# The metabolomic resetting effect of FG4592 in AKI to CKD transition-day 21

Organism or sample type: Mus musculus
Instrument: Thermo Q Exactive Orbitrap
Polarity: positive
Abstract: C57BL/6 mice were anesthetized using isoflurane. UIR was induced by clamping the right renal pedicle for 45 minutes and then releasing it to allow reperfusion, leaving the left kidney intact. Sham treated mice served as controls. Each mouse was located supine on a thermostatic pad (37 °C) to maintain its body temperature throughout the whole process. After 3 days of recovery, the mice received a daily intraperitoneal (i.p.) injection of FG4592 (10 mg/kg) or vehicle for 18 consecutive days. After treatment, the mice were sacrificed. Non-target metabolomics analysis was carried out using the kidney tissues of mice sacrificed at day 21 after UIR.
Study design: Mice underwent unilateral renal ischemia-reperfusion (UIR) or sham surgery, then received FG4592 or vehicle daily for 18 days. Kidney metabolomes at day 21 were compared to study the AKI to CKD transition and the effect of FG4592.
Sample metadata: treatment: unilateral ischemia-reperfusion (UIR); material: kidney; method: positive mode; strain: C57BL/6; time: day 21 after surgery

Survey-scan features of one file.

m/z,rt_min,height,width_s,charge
138.1,2.85,6.4e5,13,-
270.1,2.85,5.6e5,6,-
237.2,2.85,4.4e5,25,-
99.0,2.85,3.3e5,25,-
300.1,2.85,2.3e5,13,-
126.1,2.88,8.9e5,7,1
130.1,2.88,7.3e5,4,-
139.0,2.88,3.5e5,18,-
354.0,2.88,3.3e5,12,-
148.1,2.88,3.3e5,19,-
143.1,2.88,2.4e5,31,-
135.0,2.88,2.2e5,22,-
152.1,2.90,1.2e6,6,-
120.1,2.90,7.2e5,15,-
114.1,2.90,6.8e5,46,-
107.1,2.90,5.9e5,30,-
404.0,2.90,5.8e5,21,-
301.1,2.90,5.1e5,56,-
221.2,2.90,2.6e5,16,-
213.1,2.90,2.6e5,6,-
230.1,2.90,2.6e5,12,-
291.1,2.90,2.4e5,16,-
113.0,2.92,2.5e6,14,-
131.1,2.92,2.2e6,6,-
259.1,2.92,8.9e5,6,-
325.2,2.92,7.0e5,16,-
138.1,2.92,5.6e5,5,-
222.1,2.92,3.5e5,74,-
537.2,2.92,3.1e5,15,-
171.1,2.92,2.9e5,11,-
230.1,2.92,2.8e5,14,-
247.0,2.92,2.8e5,9,-
135.1,2.92,2.7e5,22,-
115.1,2.92,2.5e5,15,-
170.1,2.92,2.2e5,8,-
148.1,2.92,2.1e5,15,-
134.0,2.95,8.6e5,13,-
152.1,2.95,6.0e5,10,-
230.0,2.95,3.2e5,9,-
154.1,2.95,2.1e5,8,-
102.1,2.98,1.2e6,18,-
198.1,2.98,9.1e5,12,-
156.0,2.98,6.1e5,10,-
182.1,2.98,4.2e5,12,-
202.2,2.98,3.8e5,12,-
112.1,2.98,2.9e5,82,-
162.1,2.98,2.9e5,27,-
206.1,2.98,2.9e5,6,-
249.1,2.98,2.4e5,28,-
117.1,2.98,2.3e5,27,-
211.1,2.98,2.2e5,28,-
145.0,3.00,2.8e6,16,-
127.0,3.00,2.5e6,10,-
102.1,3.00,1.9e6,18,-
199.2,3.00,7.4e5,16,1
182.0,3.00,5.1e5,12,-
196.1,3.00,4.1e5,7,-
140.1,3.00,4.0e5,37,-
156.1,3.00,2.5e5,25,-
98.1,3.00,2.4e5,9,-
220.1,3.00,2.3e5,12,-
117.1,3.00,2.2e5,24,-
113.0,3.02,2.2e6,4,-
150.0,3.02,2.0e6,17,-
138.0,3.02,1.3e6,12,-
128.1,3.02,1.3e6,9,-
87.1,3.02,1.2e6,6,-
143.0,3.02,1.1e6,27,-
229.2,3.02,8.2e5,6,-
114.1,3.02,7.8e5,6,-
160.0,3.02,6.2e5,6,-
119.1,3.02,5.1e5,24,-
138.1,3.02,5.1e5,20,-
237.2,3.02,4.6e5,17,-
99.0,3.02,3.5e5,15,-
264.1,3.02,3.2e5,7,-
140.0,3.02,3.0e5,24,-
125.1,3.02,2.9e5,16,-
162.1,3.02,2.7e5,16,-
186.1,3.05,5.2e5,19,-
99.1,3.05,4.7e5,13,-
153.1,3.05,3.8e5,19,-
232.2,3.05,3.7e5,7,-
223.1,3.05,3.7e5,170,-
277.1,3.05,3.4e5,4,-
115.1,3.05,3.1e5,11,-
248.1,3.05,2.8e5,9,-
202.2,3.07,1.2e6,6,1
107.1,3.07,5.5e5,10,-
120.1,3.07,4.5e5,6,-
133.1,3.07,4.2e5,6,-
173.1,3.07,3.9e5,16,-
100.0,3.07,3.6e5,14,-
113.0,3.10,2.1e6,6,-
116.1,3.10,1.4e6,6,1
242.1,3.10,5.0e5,16,-
231.2,3.10,4.8e5,12,-
129.1,3.10,3.9e5,6,-
249.1,3.10,3.8e5,34,1
173.0,3.10,3.7e5,10,-
